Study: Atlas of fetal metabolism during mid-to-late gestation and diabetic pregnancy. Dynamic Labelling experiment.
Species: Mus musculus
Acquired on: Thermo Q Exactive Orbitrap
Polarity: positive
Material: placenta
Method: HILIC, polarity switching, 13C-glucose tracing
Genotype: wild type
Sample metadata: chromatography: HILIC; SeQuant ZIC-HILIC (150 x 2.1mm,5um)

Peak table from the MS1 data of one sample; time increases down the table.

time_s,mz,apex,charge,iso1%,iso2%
1228,634.829,2.8e3,-,-,-
1231,213.094,2.5e4,-,-,-
1231,452.879,2.2e4,-,-,-
1231,126.055,5.9e3,-,-,-
1231,125.060,4.6e3,-,-,-
1231,195.138,3.5e3,-,-,-
1235,236.081,5.6e3,-,-,-
1235,240.918,3.2e3,-,-,-
1235,224.127,3.0e3,-,-,-
1241,334.910,1.1e4,-,-,-
1241,212.077,9.6e3,-,-,-
1241,128.082,4.5e3,-,-,-
1241,542.813,4.5e3,-,-,-
1241,206.089,3.7e3,-,-,-
1241,294.918,3.5e3,-,-,-
1241,410.017,3.3e3,-,-,-
1241,365.104,3.0e3,-,-,-
1241,478.875,2.6e3,-,-,-
1244,454.871,5.0e3,-,-,-
1244,234.088,4.8e3,-,-,-
1244,315.079,3.6e3,-,-,-
1248,209.068,1.8e4,-,-,-
1248,335.944,6.2e3,-,-,-
1248,234.922,2.9e3,-,-,-
1248,87.044,2.7e3,-,-,-
1251,352.920,4.9e4,-,-,-
1251,462.145,9.2e3,-,-,-
1251,312.899,8.9e3,-,-,-
1251,212.075,6.2e3,-,-,-
1251,496.869,5.4e3,-,-,-
1251,212.061,5.0e3,-,-,-
1251,141.066,4.2e3,-,-,-
1251,274.931,4.1e3,-,-,-
1251,468.853,3.0e3,-,-,-
1251,140.107,2.5e3,-,-,-
1251,85.065,2.4e3,-,-,-
1254,375.936,2.0e4,-,-,-
1254,352.937,6.1e3,-,-,-
1254,112.076,5.1e3,-,-,-
1254,394.876,4.7e3,-,-,-
1254,89.071,3.5e3,-,-,-
1254,116.107,3.4e3,-,-,-
1254,313.933,3.1e3,-,-,-
1254,138.017,2.9e3,-,-,-
1258,120.024,9.2e4,-,-,-
1258,104.071,8.4e4,-,-,-
1258,212.112,9.0e3,-,-,-
1258,194.098,6.8e3,-,-,-
1258,215.102,5.0e3,-,-,-
1258,259.964,3.4e3,-,-,-
1258,262.143,3.2e3,-,-,-
1258,277.094,3.1e3,-,-,-
1258,206.025,2.8e3,-,-,-
1258,352.970,2.8e3,-,-,-
1261,236.072,3.2e4,-,-,-
1261,221.017,8.5e3,-,-,-
1261,212.128,6.0e3,-,-,-
1261,373.944,3.3e3,-,-,-
1261,555.813,3.1e3,-,-,-
1261,275.956,3.1e3,-,-,-
1264,297.959,2.8e4,-,-,-
1264,450.009,5.6e3,-,-,-
1264,234.089,5.2e3,-,-,-
1264,212.115,4.9e3,-,-,-
1264,171.120,3.2e3,-,-,-
1267,256.933,1.7e4,-,-,-
1267,143.106,1.2e4,-,-,-
1267,144.993,1.0e4,-,-,-
1267,300.922,1.0e4,-,-,-
1267,276.940,6.8e3,-,-,-
1267,112.076,4.6e3,-,-,-
1267,663.965,3.8e3,-,-,-
1267,153.066,3.0e3,-,-,-
1267,376.937,2.9e3,-,-,-
1271,416.871,9.3e3,-,-,-
1271,423.181,7.8e3,-,-,-
1271,231.134,4.1e3,-,-,-
1271,117.091,3.7e3,-,-,-
1271,99.081,3.0e3,-,-,-
1271,175.997,2.7e3,-,-,-
1274,212.085,4.7e4,-,-,-
1274,186.149,2.8e3,-,-,-
1277,445.164,2.6e4,1,20,-
1277,143.070,3.7e3,-,-,-
1281,136.021,5.2e4,-,-,-
1281,376.899,9.3e3,-,-,-
1281,298.922,6.6e3,-,-,-
1281,656.250,5.9e3,-,-,-
1281,316.912,5.0e3,-,-,-
1281,234.064,4.3e3,-,-,-
1281,322.878,4.2e3,-,-,-
1281,344.886,3.9e3,-,-,-
1281,377.933,3.8e3,-,-,-
1281,188.024,3.5e3,-,-,-
1281,206.067,3.3e3,-,-,-
1281,129.957,3.1e3,-,-,-
1284,120.024,9.6e4,-,-,-
1284,95.061,6.7e4,-,-,-
1284,218.948,4.1e4,-,-,-
1284,213.094,2.8e4,-,-,-
